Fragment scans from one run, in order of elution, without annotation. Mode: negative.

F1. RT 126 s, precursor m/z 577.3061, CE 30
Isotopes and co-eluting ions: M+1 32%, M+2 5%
{"peaks": [[299.035, 44], [299.048, 30], [321.056, 7], [339.079, 218], [390.185, 31], [462.291, 38], [462.302, 29], [486.215, 17], [490.294, 34], [503.391, 9], [513.238, 44], [513.261, 18], [550.301, 91], [550.319, 77], [577.308, 999]]}

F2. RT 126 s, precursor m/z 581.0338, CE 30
{"peaks": [[61.987, 740], [157.991, 192], [158.081, 639], [172.009, 999], [235.003, 467], [237.079, 78]]}

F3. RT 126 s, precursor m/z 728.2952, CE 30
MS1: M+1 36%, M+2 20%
{"peaks": [[555.281, 999]]}

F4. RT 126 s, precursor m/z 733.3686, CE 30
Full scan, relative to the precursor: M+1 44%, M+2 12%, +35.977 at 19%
{"peaks": [[172.007, 999], [501.294, 207], [555.265, 109], [555.291, 435], [674.304, 599]]}

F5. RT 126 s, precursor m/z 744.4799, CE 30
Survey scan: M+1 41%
{"peaks": [[172.003, 6], [293.183, 48], [297.171, 8], [325.199, 136], [325.210, 21], [744.473, 999]]}

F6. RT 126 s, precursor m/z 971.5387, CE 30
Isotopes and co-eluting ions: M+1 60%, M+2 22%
{"peaks": [[275.200, 27], [699.350, 44], [744.490, 18], [911.562, 85], [911.584, 30], [971.545, 999]]}

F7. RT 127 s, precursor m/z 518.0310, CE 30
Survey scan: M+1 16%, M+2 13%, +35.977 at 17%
{"peaks": [[61.988, 22], [79.957, 32], [157.991, 257], [172.007, 277], [265.069, 77], [345.022, 999], [436.272, 35]]}

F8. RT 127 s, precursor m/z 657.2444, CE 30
{"peaks": [[577.245, 999], [621.276, 21], [657.247, 22]]}

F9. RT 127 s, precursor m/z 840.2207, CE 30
{"peaks": [[157.989, 24], [327.235, 23], [480.297, 21], [531.169, 126], [607.182, 465], [607.235, 23], [667.199, 999], [667.308, 32], [744.476, 43], [765.519, 35], [766.555, 393], [766.609, 35], [780.202, 57], [780.570, 74], [780.592, 153], [790.520, 26]]}

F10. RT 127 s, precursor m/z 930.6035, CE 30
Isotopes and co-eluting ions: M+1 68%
{"peaks": [[273.189, 32], [327.228, 90], [379.124, 26], [397.134, 46], [415.145, 25], [546.321, 23], [674.349, 69], [750.546, 66], [811.515, 117], [856.580, 999], [930.615, 307]]}

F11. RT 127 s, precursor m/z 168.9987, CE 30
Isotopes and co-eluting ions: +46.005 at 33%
{"peaks": [[40.021, 999], [87.010, 552], [96.958, 778]]}

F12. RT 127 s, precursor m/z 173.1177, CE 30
{"peaks": [[41.005, 48], [43.021, 32], [76.971, 58], [79.958, 999], [80.956, 119], [80.966, 111], [136.938, 561], [145.032, 79], [154.950, 175], [157.988, 21]]}

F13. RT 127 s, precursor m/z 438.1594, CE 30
{"peaks": [[61.987, 104], [265.146, 999]]}

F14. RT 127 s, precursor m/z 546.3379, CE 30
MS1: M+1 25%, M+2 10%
{"peaks": [[236.118, 102], [283.239, 390], [327.237, 599], [464.305, 999]]}

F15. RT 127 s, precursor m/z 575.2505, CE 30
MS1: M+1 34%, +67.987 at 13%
{"peaks": [[339.076, 144], [575.255, 999]]}

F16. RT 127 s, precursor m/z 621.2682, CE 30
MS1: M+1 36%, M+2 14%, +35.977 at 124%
{"peaks": [[283.242, 24], [327.233, 52], [328.236, 69], [513.247, 64], [547.338, 69], [547.353, 122], [577.245, 999], [594.366, 27]]}

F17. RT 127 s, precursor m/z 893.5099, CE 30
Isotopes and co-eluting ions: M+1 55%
{"peaks": [[301.222, 78], [720.499, 999], [746.505, 41], [819.555, 365], [819.591, 193], [819.629, 54]]}

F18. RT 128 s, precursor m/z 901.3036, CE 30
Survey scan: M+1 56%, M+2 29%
{"peaks": [[555.284, 999], [613.218, 146], [720.499, 106]]}

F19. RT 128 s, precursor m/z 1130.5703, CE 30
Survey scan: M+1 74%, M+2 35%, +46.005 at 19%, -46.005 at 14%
{"peaks": [[148.014, 127], [174.019, 92], [301.216, 423], [681.340, 999], [699.342, 276], [957.534, 700], [957.574, 269], [1130.571, 702]]}

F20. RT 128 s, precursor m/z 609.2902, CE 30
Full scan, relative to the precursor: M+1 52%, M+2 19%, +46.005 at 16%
{"peaks": [[436.280, 999], [505.185, 76], [506.201, 34], [532.161, 35], [532.322, 35], [533.167, 887], [565.207, 44]]}

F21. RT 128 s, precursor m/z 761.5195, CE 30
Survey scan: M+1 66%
{"peaks": [[257.224, 63], [300.263, 22], [301.213, 172], [679.450, 65], [679.466, 22], [761.527, 999]]}

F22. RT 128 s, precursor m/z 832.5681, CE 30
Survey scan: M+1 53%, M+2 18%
{"peaks": [[363.250, 9], [364.189, 6], [413.287, 8], [418.272, 10], [436.276, 7], [486.297, 7], [702.459, 16], [711.525, 17], [712.545, 7], [730.587, 6], [744.458, 13], [744.495, 37], [750.510, 8], [750.555, 21], [757.596, 12], [758.601, 93], [763.578, 7], [780.588, 41], [782.612, 28], [800.547, 146], [814.589, 16], [832.571, 999]]}

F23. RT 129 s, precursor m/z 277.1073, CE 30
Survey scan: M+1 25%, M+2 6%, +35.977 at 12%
{"peaks": [[59.014, 731], [61.987, 999]]}

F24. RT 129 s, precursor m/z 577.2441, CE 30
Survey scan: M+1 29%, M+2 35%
{"peaks": [[299.037, 98], [299.049, 213], [334.155, 49], [339.078, 196], [360.183, 25], [462.286, 14], [462.302, 43], [468.198, 43], [480.223, 44], [486.201, 44], [486.225, 29], [495.222, 74], [503.375, 15], [513.253, 332], [550.297, 16], [550.315, 31], [550.330, 156], [562.216, 118], [577.240, 999]]}

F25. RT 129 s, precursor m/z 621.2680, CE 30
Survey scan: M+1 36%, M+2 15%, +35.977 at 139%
{"peaks": [[327.231, 31], [328.234, 62], [486.216, 22], [513.245, 85], [547.335, 35], [547.352, 75], [577.243, 999], [594.376, 21]]}

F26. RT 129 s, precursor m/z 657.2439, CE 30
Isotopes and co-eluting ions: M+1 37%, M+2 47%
{"peaks": [[577.245, 999]]}

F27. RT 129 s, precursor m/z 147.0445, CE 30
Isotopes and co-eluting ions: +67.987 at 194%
{"peaks": [[61.989, 999]]}

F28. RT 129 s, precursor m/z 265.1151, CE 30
{"peaks": [[87.009, 26], [96.960, 999]]}

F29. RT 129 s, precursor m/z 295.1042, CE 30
{"peaks": [[59.016, 103], [61.989, 999]]}

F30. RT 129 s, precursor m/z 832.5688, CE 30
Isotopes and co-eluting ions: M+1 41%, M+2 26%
{"peaks": [[413.289, 27], [436.290, 16], [484.282, 32], [486.297, 8], [659.524, 10], [711.538, 10], [744.462, 20], [744.484, 73], [750.544, 99], [758.575, 45], [758.602, 69], [758.634, 14], [763.537, 43], [770.612, 21], [780.578, 38], [780.616, 14], [782.581, 28], [782.615, 10], [800.531, 126], [800.574, 14], [814.597, 27], [832.564, 999]]}

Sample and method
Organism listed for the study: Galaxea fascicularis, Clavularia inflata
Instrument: ABI Sciex 6600 TripleTOF
Method: HILIC, negative mode
Treatment: heat stress (33 °C)
Time: 72 h
Material: whole coral holobiont
Sample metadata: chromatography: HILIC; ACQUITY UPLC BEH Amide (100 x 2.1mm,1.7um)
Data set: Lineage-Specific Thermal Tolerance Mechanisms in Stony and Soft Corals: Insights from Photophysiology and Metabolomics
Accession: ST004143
